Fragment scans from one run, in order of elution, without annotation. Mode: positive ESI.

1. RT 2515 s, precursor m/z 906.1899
ProductMz|rel. int.
249.1075|126
251.1621|28
341.1812|97
605.7162|28
614.9626|79
871.0532|51
871.7559|411
872.6807|83
885.6943|999
886.6928|275
887.7498|77
888.6666|55
889.3011|37
903.7854|62

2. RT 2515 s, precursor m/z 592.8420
ProductMz|rel. int.
251.8621|34
273.8192|53
295.6751|42
398.9649|51
421.0052|29
459.1224|302
459.9955|40
540.1892|37
575.6567|42
582.0465|30
583.1340|64
584.0295|999
584.6915|557
585.5712|34

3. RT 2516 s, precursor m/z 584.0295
ProductMz|rel. int.
133.1645|66
177.0941|78
221.1795|147
243.3085|82
251.8216|154
265.1660|64
273.7908|163
339.4064|57
354.8464|115
376.8582|87
450.5114|301
459.0041|999
539.7994|79
562.1735|101

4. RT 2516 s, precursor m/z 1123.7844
ProductMz|rel. int.
265.2661|737
313.3462|579
353.3135|795
357.4424|644
441.2856|639
485.3159|562
573.7077|999
577.3964|738
617.5267|893
661.4274|664
705.3918|671
899.6110|944
1017.4294|559
1035.8101|948

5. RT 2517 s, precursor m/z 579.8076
ProductMz|rel. int.
251.9004|31
295.8429|33
341.7968|26
357.3436|22
363.9606|34
386.0902|40
458.8402|117
459.5468|91
527.2176|49
561.3965|23
562.5989|30
570.9323|999
571.5540|423
572.1676|85

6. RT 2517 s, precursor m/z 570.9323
ProductMz|rel. int.
133.1538|138
177.1545|108
221.1839|198
229.7662|126
273.7536|148
313.2692|108
319.7948|114
341.8630|245
357.2046|121
363.8933|276
385.7221|117
450.5237|430
458.9734|999
548.9788|222

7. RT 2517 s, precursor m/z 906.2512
ProductMz|rel. int.
249.1709|144
251.0799|37
340.9935|152
604.7187|28
614.9725|89
871.0578|55
871.7130|328
872.7077|99
885.6135|999
886.7598|282
887.8144|92
888.9446|80
889.7881|32
903.7496|49

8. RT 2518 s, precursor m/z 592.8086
ProductMz|rel. int.
133.1062|16
229.8750|17
273.7327|33
317.6608|18
355.1131|25
376.9669|23
398.9535|45
450.3115|16
458.8509|132
540.2448|29
575.6334|32
582.8929|40
584.1193|999
585.1583|118

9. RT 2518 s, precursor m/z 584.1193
ProductMz|rel. int.
133.1194|64
177.1120|84
221.1974|186
251.7818|158
265.0095|64
295.7197|81
354.7954|103
376.7124|52
450.4975|290
459.0446|999
459.9385|63
539.8427|101
540.4598|49
562.1447|81

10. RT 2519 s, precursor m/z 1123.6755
ProductMz|rel. int.
313.3135|999
314.3909|739
353.3167|691
357.3746|959
397.4783|709
485.1826|603
617.4313|656
621.3412|974
661.5320|959
710.3518|567
793.4351|627
899.8914|921
1035.8064|688
1079.7773|556

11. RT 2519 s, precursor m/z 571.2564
ProductMz|rel. int.
133.1586|118
207.7674|108
221.1858|216
251.8310|200
265.2612|150
319.7961|99
341.8690|311
357.3266|137
363.7827|137
385.9846|132
450.4799|317
458.9595|999
527.1498|131
549.0811|231

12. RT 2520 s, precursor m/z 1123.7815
ProductMz|rel. int.
309.2038|774
313.3728|897
353.2440|868
357.3947|984
441.2680|632
485.3922|647
529.3704|694
661.5214|669
705.4227|516
899.5969|999
947.9197|517
991.7869|644
1079.5897|947
1080.8544|581

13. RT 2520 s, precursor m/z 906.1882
ProductMz|rel. int.
248.9908|155
251.1329|40
341.2261|80
604.7390|48
614.8344|47
870.8770|55
871.7407|290
872.7772|109
885.0967|103
885.7645|999
886.7454|232
887.7896|80
888.9277|44
903.8203|81

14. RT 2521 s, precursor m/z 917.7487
ProductMz|rel. int.
249.0490|109
603.4124|58
621.4424|304
622.4616|61
867.6950|40
881.7764|45
883.6667|66
884.6433|45
885.7239|47
897.0740|47
897.6857|217
898.8738|242
899.7356|999
900.6938|187

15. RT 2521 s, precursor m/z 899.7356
ProductMz|rel. int.
231.0835|48
249.1752|340
585.4001|135
589.6142|47
603.4729|327
604.5329|46
621.3912|482
622.5595|57
867.6243|449
868.6775|52
879.6662|50
881.1113|138
881.7131|999
882.7292|125

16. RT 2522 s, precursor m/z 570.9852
ProductMz|rel. int.
133.0560|99
221.1902|161
243.2447|138
273.8108|161
295.7152|137
313.1943|149
319.7698|130
341.7188|153
363.8556|170
385.8256|146
450.4994|306
458.9836|999
526.9454|112
549.1424|224

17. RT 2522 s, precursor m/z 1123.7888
ProductMz|rel. int.
265.2364|999
309.3552|884
313.2308|495
357.3433|870
397.3207|486
441.3624|571
529.5286|601
617.3176|458
797.5943|548
815.7142|637
899.5865|724
1017.2612|460
1035.5573|968
1079.8531|519

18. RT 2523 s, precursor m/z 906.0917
ProductMz|rel. int.
249.0636|137
250.0549|36
341.0079|36
604.6078|33
605.6046|39
870.8279|30
871.7197|342
872.6912|96
885.7251|999
886.6186|255
887.7381|89
888.6859|24
889.7546|47
903.8068|80

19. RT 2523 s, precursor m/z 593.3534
ProductMz|rel. int.
251.9550|12
295.7660|21
376.9888|17
399.0078|17
450.1903|20
459.0975|126
460.0893|24
540.1779|17
562.7449|14
575.2807|16
576.5342|12
582.5192|14
584.1384|999
585.1906|149

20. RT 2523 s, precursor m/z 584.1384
ProductMz|rel. int.
133.1747|98
177.1503|86
199.1931|66
221.1511|197
229.8059|218
265.1718|77
273.8876|147
339.2115|88
354.7009|118
376.9607|130
398.8177|74
450.4951|403
458.8772|999
540.3051|93

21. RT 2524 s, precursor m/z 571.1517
ProductMz|rel. int.
177.1578|178
221.2613|196
229.8088|250
273.7091|200
313.2732|161
341.8408|310
357.2382|154
363.8044|207
385.8672|194
450.3406|323
458.8693|999
459.5434|312
527.2050|246
548.8998|218

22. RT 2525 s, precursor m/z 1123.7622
ProductMz|rel. int.
265.2632|471
309.2782|469
353.2440|410
357.3145|931
397.4719|706
441.2678|424
485.3311|435
573.2819|516
617.2789|999
661.5059|400
683.4194|395
899.7278|671
1035.7605|643
1079.7480|895

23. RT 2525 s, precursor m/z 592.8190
ProductMz|rel. int.
221.2294|22
295.7653|31
309.3077|21
354.9543|28
376.9955|30
399.1306|25
450.5421|29
458.8270|148
540.2422|25
575.6230|34
581.8839|27
583.0618|79
584.1579|999
585.1528|127

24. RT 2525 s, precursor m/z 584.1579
ProductMz|rel. int.
133.0464|107
177.1815|124
221.2701|264
243.1130|90
265.2271|74
354.9462|90
376.7907|91
398.9641|116
450.3325|365
451.0973|88
458.8515|999
459.4803|279
540.1072|124
562.2632|135

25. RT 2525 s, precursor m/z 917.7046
ProductMz|rel. int.
249.1324|119
295.3352|31
603.4095|60
621.3445|331
622.4344|54
667.5546|29
669.5737|44
881.5978|67
883.7145|66
885.6243|44
897.6013|260
898.8151|197
899.6693|999
900.6433|178

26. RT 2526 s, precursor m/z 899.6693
ProductMz|rel. int.
231.0900|40
249.0458|296
571.6320|28
585.5065|120
589.3657|60
603.4039|347
604.5031|49
621.3680|619
622.4934|86
867.6106|388
868.7963|51
879.5720|63
881.6185|999
882.6518|134

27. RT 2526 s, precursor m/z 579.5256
ProductMz|rel. int.
251.7147|44
273.7553|45
342.0288|55
357.3436|32
363.9721|72
385.6982|54
408.0750|39
459.0934|247
459.9808|35
527.2054|51
549.2104|38
562.3349|44
570.9194|999
571.6030|536

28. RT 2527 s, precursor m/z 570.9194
ProductMz|rel. int.
177.2014|123
221.2609|152
265.2299|111
273.7731|135
313.2507|119
319.7484|111
341.7001|228
357.2378|133
363.9598|234
385.7933|109
450.5236|366
458.9861|999
526.8819|121
548.8514|108

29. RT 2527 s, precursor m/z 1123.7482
ProductMz|rel. int.
265.2366|410
309.2507|693
313.2792|476
352.9972|365
357.3714|999
399.3441|361
441.1836|512
529.3115|767
617.4779|343
661.4649|356
885.6699|346
899.5618|566
947.7603|330
1035.6664|705

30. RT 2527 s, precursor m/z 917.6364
ProductMz|rel. int.
249.1867|113
373.3445|28
603.4843|64
621.3860|384
622.5120|58
669.6151|29
881.7502|53
882.7837|33
883.6499|39
885.6186|45
897.5810|240
898.7675|156
899.7297|999
900.6414|162

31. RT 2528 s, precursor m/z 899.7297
ProductMz|rel. int.
231.1107|40
249.0240|309
585.4800|118
586.6242|31
589.4460|83
603.3652|386
604.5200|51
621.3386|663
622.4691|42
867.6137|424
879.4476|68
881.0198|112
881.6247|999
882.7344|120

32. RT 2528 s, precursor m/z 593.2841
ProductMz|rel. int.
251.8540|34
295.7568|35
355.0086|21
398.9231|33
458.8648|147
459.5477|134
540.1443|33
562.4429|34
575.5150|34
576.5740|39
582.8851|113
583.9390|999
584.6957|726
585.7232|57

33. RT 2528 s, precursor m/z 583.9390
ProductMz|rel. int.
133.1584|72
177.1781|120
221.2420|171
229.7398|131
243.2073|86
251.7224|147
339.2399|76
354.8840|101
376.7726|83
450.3161|274
451.2146|73
459.0053|999
540.1700|169
562.2759|113

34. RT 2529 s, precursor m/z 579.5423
ProductMz|rel. int.
229.8476|31
295.6801|32
341.7388|33
364.0351|62
385.7628|43
407.9235|33
459.0772|248
460.0231|33
527.2200|52
549.1597|40
562.2443|35
563.2919|29
571.0312|999
571.6368|403

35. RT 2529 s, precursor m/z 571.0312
ProductMz|rel. int.
177.2160|99
221.1877|194
229.7530|155
251.8430|138
273.6985|198
319.7734|121
341.9251|249
363.9571|181
386.0038|128
450.3073|259
451.0136|99
459.0381|999
527.1855|149
548.9702|137

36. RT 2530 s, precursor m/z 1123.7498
ProductMz|rel. int.
265.2717|490
309.1957|999
353.1926|713
357.2086|926
441.1794|717
485.3601|558
529.0901|331
617.4305|518
661.4579|659
749.3758|464
899.4629|537
903.6271|420
1035.6582|500
1079.8674|573

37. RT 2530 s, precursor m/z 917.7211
ProductMz|rel. int.
249.1101|104
373.3274|26
603.3570|52
621.3413|296
622.4626|54
867.7214|23
881.6538|37
882.6189|20
883.6042|34
884.8108|22
885.6589|33
897.6723|160
899.5537|999
900.6522|127

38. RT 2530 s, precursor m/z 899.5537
ProductMz|rel. int.
249.1450|276
571.4786|35
585.5870|82
589.4139|119
603.4446|415
604.5571|50
621.4219|621
622.4276|52
867.0698|38
867.7184|347
868.7314|43
879.6401|39
881.6214|999
882.6907|120

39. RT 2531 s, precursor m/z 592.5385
ProductMz|rel. int.
221.2221|22
251.7484|46
309.3364|22
399.0067|33
450.1915|23
458.8388|171
459.5467|113
540.1922|26
562.3243|39
575.5259|30
581.7518|90
582.8135|82
584.1198|999
585.1570|107

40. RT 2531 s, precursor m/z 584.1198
ProductMz|rel. int.
133.1631|96
177.0311|90
221.1010|120
229.8066|126
251.8696|126
265.1955|79
273.7418|94
295.7237|147
354.8595|90
398.7148|87
450.4809|411
459.0328|999
540.0831|68
562.2853|89

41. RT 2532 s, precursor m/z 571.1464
ProductMz|rel. int.
177.1592|108
221.2123|128
265.1660|109
295.7261|95
313.3403|101
319.9240|145
341.9655|206
357.2782|139
363.9635|158
385.8324|136
450.5513|282
459.0529|999
526.9448|141
549.0589|166

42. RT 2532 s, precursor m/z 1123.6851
ProductMz|rel. int.
265.2239|410
309.2483|370
357.1401|658
358.2579|550
441.4682|631
485.4427|468
529.3500|533
573.3648|999
617.5452|556
705.2943|432
709.4851|644
749.4658|420
899.5200|721
1035.6616|817

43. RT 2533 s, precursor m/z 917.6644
ProductMz|rel. int.
249.1607|114
373.3449|21
603.4345|54
621.4501|377
622.5099|49
637.2447|21
669.6753|32
867.6543|30
881.6891|46
883.6830|35
885.7546|38
897.6609|136
899.5861|999
900.6979|144

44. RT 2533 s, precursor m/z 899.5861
ProductMz|rel. int.
231.1348|32
249.0791|284
435.4879|32
585.5835|138
589.4266|107
603.4217|463
604.4390|44
621.4201|768
622.4957|52
867.7454|395
868.8458|40
879.7217|62
881.6707|999
882.7020|113

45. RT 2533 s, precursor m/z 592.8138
ProductMz|rel. int.
177.1731|23
229.8038|25
251.7803|28
274.0110|31
309.3653|25
376.9108|23
398.7894|21
459.0712|240
459.9888|38
575.2579|33
582.0965|63
583.4890|241
584.3174|999
585.5969|29

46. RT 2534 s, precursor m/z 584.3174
ProductMz|rel. int.
133.1722|106
177.1684|128
221.2752|176
265.2481|93
339.3712|83
354.7004|94
376.9239|99
383.3601|96
398.7683|73
450.4795|327
458.9880|999
469.9107|74
540.2133|136
562.2186|140

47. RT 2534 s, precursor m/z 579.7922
ProductMz|rel. int.
251.8528|36
295.6878|24
342.0396|40
363.7523|32
385.9601|40
407.9970|25
450.3057|26
459.1195|224
527.1971|46
549.2578|40
562.5084|25
563.2603|24
570.9576|999
571.6133|626

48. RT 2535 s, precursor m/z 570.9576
ProductMz|rel. int.
177.0987|122
207.8273|119
221.1581|207
251.7771|173
265.1642|100
273.7793|114
319.8821|102
341.7335|211
357.2079|123
363.9561|212
450.4630|355
459.0323|999
527.0797|146
549.0764|199

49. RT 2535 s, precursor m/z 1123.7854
ProductMz|rel. int.
313.3307|584
353.2487|784
357.2985|406
397.4585|480
485.3223|519
529.3643|786
573.3230|912
621.2655|722
661.6175|638
683.4406|477
899.5466|694
1018.6649|554
1035.9470|863
1079.7881|999

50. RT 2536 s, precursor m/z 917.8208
ProductMz|rel. int.
249.0549|158
373.3051|29
603.4124|63
621.4111|486
622.4831|89
669.5888|35
881.6040|55
882.6657|29
883.7376|35
885.7318|40
897.6736|184
899.0261|263
899.7154|999
900.6450|225

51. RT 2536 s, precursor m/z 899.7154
ProductMz|rel. int.
231.0221|35
249.0688|315
295.3036|30
585.5065|82
589.3715|72
603.3148|404
604.4648|67
621.3469|900
622.4355|65
867.6329|450
868.6211|46
879.6526|50
881.6260|999
882.7734|129

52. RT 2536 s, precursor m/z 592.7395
ProductMz|rel. int.
221.2678|24
229.7861|23
273.8144|38
295.7428|36
309.3402|29
399.1540|28
459.0629|264
459.9099|31
540.1254|25
575.6719|44
581.9265|26
583.0252|128
584.1968|999
585.1741|121

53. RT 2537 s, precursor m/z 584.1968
ProductMz|rel. int.
133.1379|84
199.2524|55
221.2632|146
243.2521|94
265.0777|60
273.7004|132
353.1616|50
354.9931|122
376.9306|115
398.9593|49
450.2865|235
459.0128|999
540.1617|116
562.0746|128

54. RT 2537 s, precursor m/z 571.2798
ProductMz|rel. int.
207.7931|102
229.7954|188
251.7173|217
273.7487|138
295.8808|91
319.9155|115
341.8362|213
357.2697|101
363.9551|183
450.2827|152
459.0370|999
460.0151|101
526.9476|97
548.8151|93

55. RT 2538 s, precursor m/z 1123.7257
ProductMz|rel. int.
265.2484|397
309.2053|554
313.3741|823
353.4378|450
357.1844|571
441.2509|861
485.3797|626
573.5671|748
617.4525|753
661.4637|493
709.4247|344
749.6402|450
899.6743|999
1079.6877|699

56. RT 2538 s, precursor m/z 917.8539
ProductMz|rel. int.
249.0910|146
373.3804|22
603.5590|56
621.3633|400
622.5117|75
669.5871|29
867.6042|30
881.6824|46
882.7178|24
883.6299|26
885.6158|39
897.6196|131
899.5704|999
900.6752|194

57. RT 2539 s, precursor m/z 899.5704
ProductMz|rel. int.
231.0689|28
249.1033|327
571.5253|26
585.4778|137
589.2935|96
603.3659|442
604.3478|76
621.3819|958
622.4019|64
867.6401|357
868.7342|46
879.6944|33
881.5838|999
882.7681|164

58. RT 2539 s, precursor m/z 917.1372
ProductMz|rel. int.
249.0617|124
603.3887|70
621.3607|440
622.3995|30
637.5121|29
669.5588|26
867.5745|27
881.6335|50
883.7045|28
885.6507|45
896.7300|45
897.7713|195
899.5219|999
900.6555|49

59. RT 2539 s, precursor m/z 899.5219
ProductMz|rel. int.
231.0608|37
249.1098|320
295.3534|49
585.5164|132
589.4366|115
603.3600|507
604.3391|39
619.5163|39
621.3348|999
865.7297|38
867.5655|308
879.7165|84
881.5518|944
882.6125|54

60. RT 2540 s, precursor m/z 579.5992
ProductMz|rel. int.
229.7941|27
273.8430|36
341.7735|30
363.9940|46
385.7626|44
407.9869|29
450.5319|40
459.1034|221
460.0842|30
527.2241|50
549.1920|30
562.3171|51
571.0308|999
571.6412|480

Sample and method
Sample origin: Halalkaliarchaeum desulfuricum
Acquired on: LTQ XL
Study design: Intact polar lipids of halo(alkali)philic archaea from hypersaline lakes were profiled, one run per strain. The design is a survey of lipid composition across species, with no experimental treatment.
Sample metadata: material: archaeal biomass lipid extract; setting: hypersaline lake isolate
Data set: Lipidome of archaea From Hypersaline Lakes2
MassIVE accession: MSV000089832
